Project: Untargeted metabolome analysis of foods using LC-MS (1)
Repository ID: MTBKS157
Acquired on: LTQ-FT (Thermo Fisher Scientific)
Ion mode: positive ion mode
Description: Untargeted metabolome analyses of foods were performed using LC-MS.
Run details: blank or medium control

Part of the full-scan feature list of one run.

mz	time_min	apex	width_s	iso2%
552.402	5.05	4.8e3	8	-
424.929	5.05	3.7e3	15	-
460.339	5.05	2.6e3	12	-
325.210	5.08	2.5e3	39	-
552.418	5.11	2.8e3	7	-
690.518	5.15	5.1e3	13	-
613.797	5.15	4.9e3	9	-
789.165	5.18	3.6e3	16	-
424.945	5.18	2.7e3	29	-
242.034	5.21	3.2e3	16	-
552.425	5.24	3.3e3	25	-
249.206	5.24	2.8e3	16	-
613.790	5.27	4.7e3	9	-
1380.981	5.27	2.5e3	23	-
690.506	5.30	4.9e3	9	-
789.154	5.30	3.7e3	36	-
613.816	5.33	5.2e3	9	-
394.602	5.33	2.8e3	17	-
552.431	5.36	4.1e3	26	-
424.951	5.36	3.0e3	26	-
242.035	5.39	2.9e3	81	-
690.543	5.51	3.7e3	5	-
613.819	5.51	3.4e3	9	-
789.188	5.51	2.8e3	13	-
436.341	5.51	2.7e3	15	-
690.534	5.57	5.9e3	22	-
613.809	5.57	5.8e3	28	-
394.597	5.57	3.4e3	24	-
789.178	5.60	4.3e3	35	-
552.436	5.60	3.3e3	29	-
424.940	5.66	3.0e3	31	-
394.588	5.66	2.8e3	35	-
690.504	5.69	5.1e3	9	-
613.794	5.73	5.9e3	16	-
552.416	5.73	3.9e3	20	-
690.512	5.76	5.8e3	13	-
789.153	5.76	4.3e3	13	-
394.583	5.76	3.4e3	13	-
424.934	5.76	3.2e3	15	-
392.287	5.76	3.1e3	81	-
920.670	5.76	2.5e3	16	-
436.341	5.79	3.0e3	15	-
613.816	5.88	4.0e3	18	-
690.519	5.94	5.9e3	31	-
613.783	6.03	6.0e3	27	-
690.499	6.03	5.7e3	11	-
789.139	6.03	4.2e3	7	-
552.403	6.03	3.6e3	9	-
436.341	6.06	3.0e3	18	-
613.813	6.09	5.3e3	12	-
552.435	6.09	3.6e3	5	-
325.210	6.09	2.5e3	12	-
424.950	6.12	2.5e3	12	-
613.800	6.20	6.1e3	50	-
690.522	6.20	6.0e3	19	-
789.165	6.20	4.2e3	48	-
552.421	6.20	4.0e3	43	-
690.509	6.26	5.0e3	16	-
424.937	6.26	3.1e3	14	-
394.588	6.29	3.4e3	10	-
424.942	6.29	3.1e3	12	-
1104.802	6.29	2.6e3	52	-
460.352	6.29	2.5e3	12	-
613.815	6.35	5.3e3	16	-
789.185	6.35	4.1e3	12	-
394.600	6.35	3.0e3	16	-
424.953	6.35	2.9e3	18	-
613.825	6.38	3.2e3	14	-
518.461	6.38	2.9e3	1001	-
690.559	6.38	2.6e3	9	-
249.206	6.56	3.7e3	64	-
424.938	6.56	3.1e3	18	-
502.197	6.56	2.5e3	13	-
424.932	6.62	2.9e3	35	-
789.129	6.71	3.2e3	11	-
394.575	6.71	2.5e3	20	-
392.287	6.77	3.2e3	40	-
789.148	6.80	4.2e3	31	-
552.409	6.80	3.9e3	22	-
613.785	6.83	5.7e3	31	-
249.206	6.83	3.6e3	49	-
394.582	6.83	2.6e3	15	-
690.497	6.98	5.4e3	13	-
613.777	6.98	4.8e3	7	-
552.400	7.01	3.5e3	31	-
424.926	7.01	3.0e3	35	-
325.210	7.04	2.7e3	7	-
613.802	7.10	3.8e3	18	-
552.423	7.10	2.6e3	13	-
613.812	7.13	5.2e3	14	-
789.187	7.13	3.5e3	13	-
552.438	7.13	3.2e3	9	-
242.035	7.13	2.8e3	72	-
552.418	7.16	3.7e3	31	-
690.516	7.19	6.0e3	14	-
613.795	7.19	5.9e3	35	-
789.158	7.19	4.0e3	38	-
1381.005	7.19	2.9e3	11	-
613.820	7.22	4.5e3	13	-
690.538	7.25	5.1e3	11	-
